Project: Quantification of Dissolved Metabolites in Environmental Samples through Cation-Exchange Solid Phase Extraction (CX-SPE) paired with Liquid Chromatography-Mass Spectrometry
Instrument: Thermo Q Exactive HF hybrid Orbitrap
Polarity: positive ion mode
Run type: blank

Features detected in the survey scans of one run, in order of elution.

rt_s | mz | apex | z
530 | 525.106 | 1.7e4 | -
530 | 151.033 | 1.6e4 | -
531 | 129.103 | 1.4e5 | -
531 | 349.994 | 2.1e4 | -
532 | 333.169 | 1.4e5 | -
532 | 105.074 | 4.3e4 | -
532 | 474.647 | 3.0e4 | -
532 | 296.053 | 3.0e4 | -
532 | 243.134 | 2.3e4 | -
532 | 281.150 | 2.1e4 | -
532 | 172.109 | 2.0e4 | -
532 | 253.059 | 1.7e4 | -
533 | 498.148 | 2.9e4 | -
533 | 369.102 | 2.2e4 | -
533 | 351.992 | 1.8e4 | -
533 | 421.582 | 1.7e4 | -
533 | 167.082 | 1.6e4 | -
534 | 180.102 | 5.4e4 | -
534 | 714.212 | 1.9e4 | -
534 | 67.030 | 1.8e4 | -
534 | 112.040 | 1.7e4 | -
534 | 401.207 | 1.7e4 | -
534 | 399.347 | 1.6e4 | -
535 | 251.223 | 2.7e4 | -
535 | 213.160 | 2.2e4 | -
535 | 379.592 | 2.2e4 | -
535 | 109.102 | 2.1e4 | -
535 | 117.103 | 1.9e4 | -
535 | 140.071 | 1.5e4 | -
536 | 129.066 | 1.5e5 | -
536 | 105.045 | 1.1e5 | -
536 | 257.152 | 6.3e4 | -
536 | 430.023 | 2.2e4 | -
536 | 188.129 | 2.1e4 | -
536 | 233.915 | 2.0e4 | -
536 | 400.888 | 1.9e4 | -
536 | 319.055 | 1.8e4 | -
537 | 561.083 | 1.9e4 | -
537 | 97.065 | 1.8e4 | -
537 | 137.108 | 1.8e4 | -
537 | 153.102 | 1.5e4 | -
537 | 84.058 | 1.5e4 | -
538 | 456.156 | 3.3e4 | -
538 | 580.687 | 2.3e4 | -
538 | 166.050 | 2.0e4 | -
538 | 229.199 | 2.0e4 | -
538 | 88.022 | 1.7e4 | -
538 | 200.103 | 1.7e4 | -
538 | 213.975 | 1.7e4 | -
539 | 115.051 | 2.7e4 | -
539 | 401.248 | 1.8e4 | -
539 | 126.086 | 1.7e4 | -
539 | 102.067 | 1.7e4 | -
540 | 155.082 | 2.1e4 | -
540 | 448.194 | 2.1e4 | -
541 | 105.045 | 1.0e5 | -
541 | 219.105 | 2.6e4 | -
541 | 131.163 | 2.5e4 | -
541 | 100.040 | 2.3e4 | -
541 | 423.047 | 2.1e4 | -
541 | 244.134 | 1.8e4 | -
541 | 313.997 | 1.7e4 | -
541 | 113.060 | 1.6e4 | -
542 | 113.035 | 8.9e4 | -
542 | 462.143 | 3.1e4 | -
542 | 275.278 | 2.5e4 | -
542 | 168.066 | 2.4e4 | -
542 | 98.985 | 1.9e4 | -
542 | 210.058 | 1.8e4 | -
543 | 133.064 | 3.0e4 | -
543 | 167.118 | 2.4e4 | -
543 | 138.969 | 2.0e4 | -
544 | 140.034 | 5.6e4 | -
545 | 134.071 | 1.9e4 | -
545 | 261.121 | 1.9e4 | -
545 | 245.150 | 1.6e4 | -
545 | 257.152 | 7.2e4 | -
545 | 229.090 | 6.2e4 | -
545 | 584.159 | 2.3e4 | -
545 | 373.071 | 2.0e4 | -
545 | 185.129 | 1.7e4 | -
546 | 395.053 | 1.4e5 | 1
546 | 256.107 | 9.1e4 | -
546 | 420.108 | 5.7e4 | -
546 | 205.947 | 2.8e4 | -
546 | 315.301 | 2.1e4 | -
546 | 289.176 | 2.1e4 | -
546 | 106.050 | 2.1e4 | -
546 | 150.092 | 1.9e4 | -
546 | 224.100 | 1.9e4 | -
546 | 198.186 | 1.7e4 | -
546 | 232.155 | 1.5e4 | -
547 | 606.141 | 9.8e4 | -
547 | 525.654 | 4.5e4 | -
547 | 492.238 | 2.4e4 | -
547 | 102.055 | 2.2e4 | -
547 | 230.150 | 2.1e4 | -
547 | 556.029 | 2.0e4 | -
548 | 500.598 | 2.2e4 | -
548 | 96.058 | 2.1e4 | -
548 | 126.970 | 1.5e4 | -
549 | 420.610 | 1.9e4 | -
550 | 463.136 | 2.8e4 | -
550 | 95.050 | 2.5e4 | -
550 | 122.060 | 2.1e4 | -
550 | 175.108 | 2.1e4 | -
551 | 208.133 | 4.4e4 | -
551 | 180.160 | 2.4e4 | -
551 | 234.918 | 2.1e4 | -
551 | 150.113 | 1.9e4 | -
551 | 449.088 | 1.8e4 | -
551 | 186.222 | 1.8e4 | -
552 | 133.062 | 2.8e4 | -
552 | 353.207 | 2.2e4 | -
553 | 138.103 | 1.1e5 | -
553 | 168.113 | 9.6e4 | -
553 | 170.093 | 6.2e4 | -
553 | 152.118 | 5.7e4 | -
553 | 153.102 | 3.1e4 | -
553 | 162.113 | 2.9e4 | -
553 | 188.093 | 2.6e4 | -
553 | 128.071 | 2.4e4 | -
553 | 84.045 | 2.3e4 | -
553 | 174.113 | 2.3e4 | -
554 | 102.067 | 1.3e5 | -
554 | 154.098 | 1.3e5 | -
554 | 153.114 | 9.5e4 | -
554 | 100.087 | 9.4e4 | -
554 | 142.098 | 8.6e4 | -
554 | 150.103 | 7.5e4 | -
554 | 117.103 | 6.5e4 | -
554 | 148.087 | 6.0e4 | -
554 | 158.129 | 4.4e4 | -
554 | 171.161 | 4.2e4 | -
554 | 207.124 | 4.2e4 | -
554 | 172.108 | 3.9e4 | -
554 | 108.056 | 3.6e4 | -
554 | 216.124 | 3.5e4 | -
554 | 126.078 | 3.2e4 | -
554 | 197.104 | 3.2e4 | -
554 | 169.145 | 3.1e4 | -
554 | 185.140 | 2.7e4 | -
554 | 164.082 | 2.7e4 | -
554 | 76.076 | 2.7e4 | -
554 | 234.135 | 2.6e4 | -
554 | 127.106 | 2.2e4 | -
554 | 118.069 | 1.9e4 | -
554 | 176.140 | 1.7e4 | -
555 | 154.050 | 1.8e4 | -
556 | 151.098 | 1.2e5 | -
556 | 157.109 | 4.4e4 | -
556 | 162.103 | 3.2e4 | -
556 | 142.134 | 3.0e4 | -
556 | 185.104 | 2.8e4 | -
556 | 159.113 | 2.5e4 | -
556 | 244.118 | 2.4e4 | -
556 | 167.118 | 2.0e4 | -
556 | 400.888 | 1.7e4 | -
557 | 103.087 | 1.5e5 | -
557 | 127.087 | 1.3e5 | -
557 | 136.087 | 1.3e5 | -
557 | 163.098 | 8.7e4 | -
557 | 149.082 | 7.0e4 | -
557 | 180.109 | 5.8e4 | -
557 | 167.093 | 5.6e4 | -
557 | 152.082 | 5.3e4 | -
557 | 184.108 | 5.3e4 | -
557 | 164.093 | 4.9e4 | -
557 | 178.109 | 4.8e4 | -
557 | 182.129 | 4.1e4 | -
557 | 191.093 | 3.3e4 | -
557 | 205.109 | 3.1e4 | -
557 | 99.075 | 2.7e4 | -
557 | 137.071 | 2.7e4 | -
557 | 176.093 | 2.7e4 | -
557 | 243.135 | 2.5e4 | -
557 | 530.143 | 2.4e4 | -
557 | 126.055 | 2.4e4 | -
557 | 137.108 | 2.3e4 | -
557 | 191.129 | 2.2e4 | -
557 | 430.023 | 2.1e4 | -
557 | 131.118 | 2.1e4 | -
557 | 238.129 | 2.0e4 | -
557 | 496.221 | 1.9e4 | -
557 | 113.046 | 1.6e4 | -
558 | 179.012 | 4.0e4 | -
558 | 174.149 | 2.5e4 | -
558 | 420.121 | 2.2e4 | -
558 | 492.238 | 2.1e4 | -
558 | 103.956 | 2.0e4 | -
560 | 133.064 | 3.0e4 | -
560 | 156.991 | 2.2e4 | -
560 | 135.067 | 1.7e4 | -
561 | 112.040 | 5.1e4 | -
561 | 152.071 | 2.9e4 | -
561 | 313.143 | 2.7e4 | -
561 | 251.991 | 2.2e4 | -
561 | 120.056 | 2.1e4 | -
561 | 401.248 | 2.0e4 | -
561 | 102.055 | 1.9e4 | -
